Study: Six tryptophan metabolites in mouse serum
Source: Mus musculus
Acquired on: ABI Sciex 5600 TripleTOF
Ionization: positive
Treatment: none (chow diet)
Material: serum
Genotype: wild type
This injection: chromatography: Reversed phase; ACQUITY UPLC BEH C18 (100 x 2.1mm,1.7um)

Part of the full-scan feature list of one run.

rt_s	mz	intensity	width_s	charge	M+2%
1036	219.210	1.9e3	8	-	-
1036	311.151	1.6e3	8	-	-
1044	694.461	1.7e3	10	-	-
1046	580.430	4.3e3	18	1	-
1049	576.329	2.4e3	10	1	-
1049	531.271	1.4e3	16	-	-
1054	269.226	2.6e3	13	-	-
1057	701.555	4.0e3	31	1	-
1059	305.247	4.1e4	10	1	2
1059	287.236	3.1e3	10	-	-
1059	361.166	2.9e3	13	-	-
1070	768.566	1.4e3	26	-	-
1078	637.303	2.2e3	10	-	-
1080	659.284	2.4e3	10	-	-
1080	740.519	2.1e3	85	-	-
1083	822.578	2.4e3	47	1	45
1083	614.396	2.2e3	13	-	-
1083	774.549	1.7e3	150	-	-
1085	807.570	2.9e5	10	1	9
1085	780.548	5.6e4	16	1	-
1085	788.612	5.6e4	148	1	16
1085	369.351	5.5e4	16	1	4
1085	281.247	5.3e4	13	-	-
1085	828.547	4.9e4	13	1	-
1085	756.550	4.6e4	52	1	-
1085	263.237	3.7e4	10	1	2
1085	832.580	2.5e4	98	1	22
1085	830.560	2.0e4	16	-	-
1085	282.250	1.8e4	13	1	-
1085	337.167	1.6e4	10	1	47
1085	778.533	1.5e4	16	1	-
1085	792.584	8.5e3	91	1	30
1085	813.680	8.3e3	16	1	15
1085	766.561	8.3e3	70	1	-
1085	854.564	7.4e3	54	1	-
1085	245.226	4.4e3	13	1	-
1085	826.534	3.8e3	13	-	-
1085	815.632	3.8e3	28	-	-
1085	812.539	3.2e3	18	1	-
1085	802.529	3.1e3	16	-	-
1085	685.432	2.6e3	23	1	-
1085	814.568	2.5e3	21	1	83
1085	606.448	2.5e3	13	1	-
1085	787.664	2.2e3	18	-	-
1085	814.799	2.1e3	21	-	-
1085	817.565	2.0e3	28	-	-
1085	764.552	1.9e3	10	-	-
1085	561.486	1.7e3	10	-	-
1085	838.624	1.7e3	10	-	-
1085	742.531	1.6e3	26	-	-
1085	225.184	1.5e3	13	-	-
1085	765.530	1.4e3	16	-	-
1085	852.550	1.4e3	13	1	-
1085	211.168	1.3e3	10	-	-
1088	331.262	1.1e4	13	1	-
1088	818.584	5.8e3	83	1	102
1088	791.565	3.3e3	75	-	-
1088	890.759	3.2e3	26	-	-
1088	663.449	2.5e3	26	1	17
1088	313.273	2.1e3	10	-	-
1088	891.814	2.0e3	28	-	-
1088	840.566	1.9e3	16	1	-
1088	844.525	1.7e3	13	1	-
1088	741.521	1.6e3	16	-	-
1088	870.541	1.5e3	10	-	-
1088	771.604	1.4e3	23	1	-
1088	764.519	1.3e3	28	-	-
1090	788.546	1.4e3	23	-	-
1098	790.561	5.4e3	75	-	-
1098	708.511	1.5e3	47	1	-
1098	457.348	1.5e3	31	-	-
1101	840.279	2.3e3	44	-	-
1106	822.544	1.5e3	49	1	-
1106	742.539	1.3e3	49	1	-
1111	552.401	1.3e4	13	1	-
1111	850.583	1.4e3	49	-	-
1116	814.800	2.1e3	54	-	-
1124	759.570	3.8e5	18	-	-
1124	431.747	1.9e3	57	2	-
1127	819.594	2.1e3	28	-	-
1127	407.747	1.7e3	54	-	-
1127	928.474	1.6e3	16	-	-
1129	339.289	3.7e3	16	1	-
1129	478.326	3.1e3	54	1	-
1129	771.571	1.3e3	23	1	-
1129	265.252	1.3e3	10	-	-
1132	357.299	1.1e4	13	1	-
1132	768.569	1.7e3	8	-	-
1132	379.280	1.5e3	13	-	-
1132	841.343	1.4e3	21	-	-
1132	848.547	1.4e3	18	-	-
1134	760.573	6.3e4	34	-	-
1134	766.553	4.4e3	44	-	-
1134	890.757	2.7e3	23	-	-
1134	840.280	2.5e3	23	-	-
1134	891.812	2.1e3	26	-	-
1134	822.590	1.7e3	10	-	-
1134	793.555	1.6e3	47	-	-
1134	841.333	1.5e3	28	-	-
1134	818.056	1.3e3	62	1	-
1137	578.415	2.4e3	16	1	-
1137	815.807	1.6e3	57	-	-
1137	803.600	1.3e3	47	-	-
1140	806.566	3.3e5	75	-	-
1140	758.567	2.9e5	60	-	-
1140	801.533	1.4e3	26	-	-
1140	787.662	1.3e3	31	-	-
1142	761.576	5.7e3	54	1	-
1142	408.307	3.2e3	13	1	-
1142	228.194	1.6e3	18	-	-
1142	431.382	1.6e3	13	1	-
1142	756.153	1.4e3	34	-	-
1142	226.179	1.4e3	13	-	-
1145	398.761	2.8e3	26	-	-
1145	422.761	2.7e3	36	2	-
1145	803.998	1.6e3	36	-	-
1145	730.535	1.6e3	39	-	-
1147	758.642	2.9e3	23	-	-
1150	805.048	2.0e3	23	1	-
1150	794.061	1.4e3	21	-	-
